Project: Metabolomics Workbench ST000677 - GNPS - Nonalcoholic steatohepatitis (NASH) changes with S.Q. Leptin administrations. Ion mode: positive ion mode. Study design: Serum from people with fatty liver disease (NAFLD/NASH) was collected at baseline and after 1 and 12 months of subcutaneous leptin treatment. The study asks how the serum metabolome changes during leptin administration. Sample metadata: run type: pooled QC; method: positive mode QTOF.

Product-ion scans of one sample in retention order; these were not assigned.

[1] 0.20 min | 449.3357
(59.0618 372);(88.1140 13);(171.0616 31);(171.1433 12);
(171.1527 8);(221.0032 9);(301.1328 18);(322.9357 15);
(344.8747 15);(388.9355 8);(449.3304 999)

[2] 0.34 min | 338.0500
(59.0608 28);(71.0381 164);(73.0342 29);(88.0633 155);
(90.0606 36);(105.0883 36);(124.0395 30);(126.0349 23);
(141.0643 34);(143.0586 25);(177.0402 999);(179.0368 975);
(194.0657 56);(196.0669 49);(230.0436 66);(232.0381 117);
(234.0477 23);(265.0199 30);(265.0917 48);(283.0424 34);
(285.0425 235);(293.0909 50)

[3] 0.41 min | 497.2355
(136.9391 516);(202.9678 6);(218.9424 385);(234.9160 262);
(300.9459 180);(316.9196 546);(332.8937 124);(398.9212 201);
(414.8991 43);(495.6544 6);(497.2349 999)

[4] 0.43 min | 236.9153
(136.9393 508);(138.9379 999);(176.8748 32);(192.0827 12);
(194.0952 33);(236.9142 362)

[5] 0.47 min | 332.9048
(136.9392 999);(166.9486 12);(168.9465 12);(188.9341 12);
(234.1814 14);(234.9165 846);(235.0515 13);(251.0716 15);
(251.1055 42);(270.9316 13);(316.2484 12)

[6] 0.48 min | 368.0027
(88.1121 18);(101.0617 16);(164.9624 24);(197.0840 22);
(234.0213 23);(236.0367 52);(263.9942 17);(278.0066 148);
(286.0504 22);(305.2518 25);(307.9891 53);(321.9998 93);
(324.0064 66);(324.0642 19);(333.1151 27);(333.1714 16);
(333.2512 49);(351.1195 32);(351.1345 31);(351.1796 30);
(351.2082 17);(368.0036 999)

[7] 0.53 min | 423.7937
(59.0610 46);(88.1125 85);(102.1209 31);(135.1160 35);
(159.1209 152);(167.0923 156);(176.8838 321);(195.1275 169);
(221.1502 999);(343.2651 112);(346.0180 365);(347.0249 394);
(371.1910 174);(371.2581 262);(379.9229 118);(389.2623 179);
(406.2846 243);(406.3608 61);(407.1891 61);(407.2813 640)

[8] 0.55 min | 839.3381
(425.1357 453);(451.7265 11);(453.1667 999);(839.3414 127)

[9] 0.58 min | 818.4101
(105.0692 14);(119.0852 101);(135.0792 34);(267.1219 23);
(281.1377 61);(295.1182 14);(387.1803 283);(397.2027 17);
(404.2077 201);(415.2114 999);(432.2385 547);(818.4131 304)

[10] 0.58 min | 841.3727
(425.1363 119);(426.1393 158);(427.1365 275);(453.1674 362);
(454.1710 558);(455.1689 999)

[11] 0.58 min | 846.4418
(119.0854 146);(135.0800 57);(281.1387 140);(295.1182 47);
(397.2024 50);(413.8963 23);(415.2113 999);(430.8675 12);
(432.2381 638);(846.4433 227)

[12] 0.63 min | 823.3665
(409.1618 227);(437.1924 999);(453.1640 34);(823.3672 405)

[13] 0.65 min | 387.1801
(69.0349 25);(83.0508 25);(93.0697 34);(102.1252 26);
(105.0701 999);(119.0484 32);(121.0649 193);(129.0555 28);
(133.0632 38);(147.0674 59);(175.0156 309);(201.1236 36);
(219.1380 22);(227.0498 28);(231.0784 51);(263.0954 22);
(267.1214 80);(275.0699 101);(281.0992 25);(331.1299 952);
(369.1639 20);(369.2104 33)

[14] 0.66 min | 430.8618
(105.0676 47);(119.0852 155);(129.0516 50);(133.0640 999);
(133.0986 50);(135.0776 48);(151.0728 56);(177.1273 40);
(261.1133 43);(263.1242 49);(269.1914 60);(279.1242 221);
(280.1151 50);(281.1443 45);(297.1337 980);(377.3074 47);
(395.2944 326);(396.1901 40);(413.1970 99);(413.3068 116);
(414.2063 196);(415.2185 326)

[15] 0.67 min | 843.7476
(415.2039 22);(415.2163 22);(415.2271 112);(416.2237 73);
(427.1306 22);(428.2777 22);(429.1933 52);(429.2365 89);
(429.2693 22);(429.2889 79);(429.3190 22);(429.3554 47);
(432.2433 112);(437.1722 25);(437.2049 107);(453.1660 999);
(454.1649 99);(455.1566 71);(455.1830 101);(456.1633 138);
(456.2034 23);(457.1700 115)

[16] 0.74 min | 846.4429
(119.0856 114);(135.0807 41);(281.1388 107);(295.1182 31);
(397.2004 34);(413.8930 16);(415.2114 999);(432.2381 458);
(846.4423 174)

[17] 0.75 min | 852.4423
(437.1930 999);(438.1976 969)

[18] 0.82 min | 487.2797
(59.0626 124);(73.0760 6);(88.1117 7);(119.0844 9);
(427.2130 7);(469.3294 11);(470.2101 9);(470.3573 7);
(487.2785 999)

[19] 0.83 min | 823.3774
(407.1832 15);(408.1860 18);(409.1718 295);(437.1950 999);
(438.1976 23);(439.1957 13);(453.1680 35);(454.1703 20);
(455.1702 42);(823.3807 657)

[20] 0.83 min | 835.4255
(287.1445 21);(419.1864 24);(419.8934 12);(420.1916 32);
(420.2237 19);(421.2187 999);(437.1943 392);(453.1689 16);
(835.4144 846)

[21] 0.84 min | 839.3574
(423.1532 21);(424.1435 12);(424.1670 30);(425.1454 583);
(425.2356 19);(437.1840 12);(438.1890 13);(453.1654 999);
(454.1683 45);(455.1693 91);(839.3558 405)

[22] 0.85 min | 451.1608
(83.0505 9);(117.0079 9);(119.0850 11);(147.0199 11);
(165.0315 18);(175.0150 36);(181.0258 11);(227.0466 9);
(231.0792 22);(275.0676 27);(313.1201 23);(321.0329 19);
(331.1296 154);(339.0339 25);(369.1843 9);(377.0916 75);
(387.1923 73);(391.1651 15);(395.1019 181);(433.1547 78);
(434.1787 32);(451.1638 999)

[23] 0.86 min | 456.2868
(59.0625 589);(60.0647 91);(88.1131 999);(119.0838 135);
(133.1034 46);(156.1375 110);(217.1978 50);(251.2004 85);
(261.1099 55);(279.2314 111);(287.2331 43);(303.2390 48);
(305.2509 107);(327.2127 50);(343.2952 47);(375.3174 141);
(375.3355 129);(385.3135 259);(393.3434 93);(403.3221 672);
(421.3298 697);(439.3394 696)

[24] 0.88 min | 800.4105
(119.0872 96);(135.0806 19);(219.1062 24);(251.1281 14);
(281.1364 51);(313.1183 68);(351.2065 13);(369.1807 489);
(386.2076 302);(397.2029 24);(399.1896 20);(414.2300 18);
(415.2122 999);(430.8590 13);(432.2369 365);(449.1437 62);
(453.1599 14);(454.1697 15);(522.2391 48);(740.2202 15);
(783.4012 32);(800.4178 491)

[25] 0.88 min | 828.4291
(119.0839 102);(135.0793 15);(247.1335 10);(261.1138 10);
(263.1270 122);(397.2000 706);(413.2659 14);(414.2266 999);
(415.2083 235);(432.2393 137);(437.1905 53);(438.1922 62);
(460.2655 42);(828.4314 422)

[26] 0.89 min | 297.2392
(67.0547 24);(95.0862 34);(121.0279 27);(121.1016 20);
(122.0338 34);(133.0991 22);(149.0230 996);(149.1366 19);
(150.0257 999);(169.1195 22);(183.1354 19);(205.0880 105);
(206.0883 273);(237.1364 20);(248.9903 23);(261.2202 30);
(265.2118 21);(279.2307 362);(280.1607 401);(280.1918 38);
(281.0550 85);(297.2411 472)

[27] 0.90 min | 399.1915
(83.0498 35);(119.0859 242);(120.0873 21);(129.0691 22);
(133.0629 18);(135.0768 19);(175.0142 26);(220.1221 18);
(227.0466 70);(235.1482 56);(237.1631 16);(239.1369 15);
(257.0656 16);(283.1099 56);(287.0691 164);(299.1653 14);
(301.1595 16);(317.1161 127);(338.9661 64);(343.1315 999);
(381.3328 18);(399.1972 987)

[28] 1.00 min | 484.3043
(88.1125 382);(100.1138 25);(133.0857 29);(273.2249 28);
(279.2262 27);(289.2174 19);(305.2860 25);(317.2537 36);
(327.2042 33);(333.2762 29);(367.2922 26);(377.3165 19);
(385.3529 29);(389.3375 88);(395.3243 41);(403.3555 393);
(413.3401 315);(421.3680 37);(431.3529 610);(449.3599 383);
(467.3727 626);(484.3055 999)

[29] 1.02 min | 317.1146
(83.0853 11);(97.1000 23);(121.0986 13);(149.1375 14);
(162.1305 12);(176.1538 21);(180.1778 11);(208.1781 10);
(236.2404 17);(246.2313 40);(254.2601 13);(256.9646 47);
(257.1311 15);(257.1922 16);(263.2355 13);(264.2383 42);
(268.1997 20);(281.2440 52);(282.2501 506);(299.2570 46);
(300.2592 215);(317.1144 999)

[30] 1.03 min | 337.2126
(59.0622 488);(98.9771 6);(105.0677 10);(107.0886 9);
(119.0810 6);(131.0870 6);(133.0644 65);(151.1175 6);
(157.1032 9);(158.0610 6);(159.1183 46);(186.1292 7);
(187.1101 39);(216.9498 13);(216.9633 7);(221.1123 7);
(279.0970 45);(291.2333 9);(305.2069 7);(319.2367 7);
(319.2620 12);(337.2130 999)
